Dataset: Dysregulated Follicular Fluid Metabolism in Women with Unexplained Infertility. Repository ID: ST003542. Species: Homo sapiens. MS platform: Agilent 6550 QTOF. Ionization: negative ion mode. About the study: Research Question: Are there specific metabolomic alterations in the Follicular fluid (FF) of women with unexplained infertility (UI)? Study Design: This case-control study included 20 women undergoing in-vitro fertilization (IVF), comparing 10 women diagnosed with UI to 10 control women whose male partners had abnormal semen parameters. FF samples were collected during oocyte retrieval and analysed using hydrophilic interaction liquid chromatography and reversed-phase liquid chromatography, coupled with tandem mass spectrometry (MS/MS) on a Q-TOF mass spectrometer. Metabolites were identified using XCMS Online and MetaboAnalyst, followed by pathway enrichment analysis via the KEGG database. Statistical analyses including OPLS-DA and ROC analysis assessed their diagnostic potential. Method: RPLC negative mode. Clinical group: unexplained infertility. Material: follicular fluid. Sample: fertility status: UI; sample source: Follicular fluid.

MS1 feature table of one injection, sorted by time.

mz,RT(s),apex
431.142,352,1.6e3
301.820,352,1.4e3
214.991,352,1.4e3
472.996,352,1.2e3
193.155,352,8.9e2
127.867,352,8.8e2
209.829,352,7.8e2
382.135,352,7.8e2
264.778,352,7.4e2
154.944,352,6.9e2
177.840,355,2.5e3
264.847,355,1.3e3
385.164,355,1.2e3
281.058,355,8.4e2
339.175,355,8.4e2
515.012,355,7.5e2
165.835,355,5.7e2
195.001,355,5.3e2
469.548,355,4.5e2
153.865,358,3.9e3
157.859,358,1.9e3
249.182,358,1.1e3
330.231,358,1.1e3
146.982,358,9.4e2
221.149,358,8.1e2
249.108,358,6.6e2
285.123,358,6.2e2
759.258,358,6.0e2
462.169,358,6.0e2
273.827,358,5.1e2
471.235,359,3.2e3
222.846,359,2.3e3
299.823,359,1.6e3
198.950,359,1.6e3
354.992,359,1.5e3
555.256,359,1.4e3
208.990,359,8.9e2
530.998,359,8.1e2
393.185,359,6.7e2
456.008,359,6.6e2
171.016,359,6.5e2
172.953,359,5.5e2
553.014,359,4.7e2
286.987,361,2.1e3
122.891,361,1.8e3
406.995,361,1.4e3
194.078,361,9.7e2
329.148,361,6.8e2
605.151,363,1.9e3
279.153,363,1.4e3
453.124,363,1.3e3
506.998,363,1.3e3
327.211,363,1.2e3
405.171,363,8.4e2
387.179,363,7.5e2
561.005,363,4.5e2
351.120,366,4.7e3
329.226,366,4.3e3
172.836,366,2.2e3
420.994,366,1.5e3
599.134,366,1.0e3
353.118,366,7.8e2
391.204,366,7.4e2
381.177,370,3.5e3
262.991,370,1.7e3
419.003,370,1.7e3
449.208,370,1.4e3
607.148,370,1.3e3
177.028,370,1.3e3
511.000,370,1.2e3
609.162,370,9.0e2
438.013,370,7.9e2
431.213,370,7.3e2
200.958,370,6.2e2
188.868,370,6.0e2
560.270,373,4.7e3
120.009,373,3.4e3
277.175,373,2.2e3
529.222,373,2.0e3
250.013,373,2.0e3
477.000,373,1.2e3
159.852,373,1.2e3
283.186,373,8.2e2
443.206,373,8.0e2
207.000,373,7.4e2
170.866,373,6.2e2
417.149,373,5.2e2
481.156,376,2.3e3
515.263,376,2.2e3
366.994,376,2.1e3
292.978,376,2.0e3
392.990,376,1.7e3
599.279,376,1.6e3
514.999,376,1.1e3
352.123,376,1.1e3
206.983,376,9.6e2
168.990,376,9.5e2
549.009,376,9.0e2
256.819,376,7.8e2
296.000,376,7.1e2
349.105,377,2.9e3
300.990,377,2.0e3
246.994,377,1.8e3
268.990,377,1.7e3
379.115,377,1.7e3
291.000,377,1.6e3
461.000,377,1.5e3
189.865,377,1.3e3
577.000,377,1.3e3
190.989,377,1.3e3
501.273,377,1.1e3
168.986,377,1.0e3
206.991,377,9.7e2
198.951,377,9.4e2
490.043,377,9.1e2
596.247,377,7.7e2
554.999,377,7.5e2
471.178,377,6.8e2
455.127,377,6.0e2
440.009,377,5.7e2
395.236,377,5.7e2
280.986,380,2.5e3
473.000,380,1.9e3
312.991,380,1.8e3
479.003,380,1.6e3
439.123,380,1.6e3
266.098,380,1.5e3
134.863,380,1.2e3
239.160,380,1.1e3
267.843,380,1.0e3
132.865,380,1.0e3
545.260,380,8.4e2
745.241,380,8.1e2
351.207,380,4.5e2
437.130,382,3.9e3
618.274,382,3.9e3
292.981,382,2.5e3
272.989,382,2.0e3
438.999,382,1.8e3
541.013,382,1.6e3
288.991,382,1.4e3
252.011,382,1.3e3
222.992,382,1.2e3
405.158,382,8.4e2
530.226,382,5.3e2
304.982,384,4.0e3
306.989,384,2.2e3
364.991,384,2.0e3
450.993,384,2.0e3
332.986,384,2.0e3
326.986,384,2.0e3
431.000,384,1.9e3
375.210,384,1.8e3
410.989,384,1.7e3
274.990,384,1.6e3
210.995,384,1.1e3
483.278,384,1.1e3
181.834,384,1.0e3
447.161,384,9.5e2
169.002,384,9.1e2
434.229,387,3.8e3
499.263,387,3.4e3
278.980,387,2.5e3
308.991,387,2.1e3
386.995,387,1.8e3
587.282,387,1.6e3
429.256,387,1.5e3
511.003,387,1.5e3
403.159,387,1.3e3
407.133,387,1.1e3
198.996,387,1.0e3
561.011,387,9.8e2
623.258,387,8.7e2
152.880,387,8.0e2
253.078,387,7.7e2
595.011,387,6.1e2
562.286,388,4.7e3
380.992,388,2.1e3
162.993,388,1.7e3
166.989,388,1.4e3
492.189,388,1.3e3
164.992,388,1.2e3
403.154,388,1.1e3
234.991,388,1.0e3
557.011,388,9.9e2
200.994,388,9.8e2
549.003,388,9.7e2
126.999,388,6.8e2
651.285,388,6.5e2
266.844,388,5.0e2
451.001,389,2.6e3
290.981,389,2.3e3
451.030,389,1.7e3
439.127,389,1.7e3
244.984,389,1.4e3
196.999,389,1.1e3
524.033,389,7.0e2
571.006,389,6.5e2
156.988,389,5.7e2
413.193,390,3.7e3
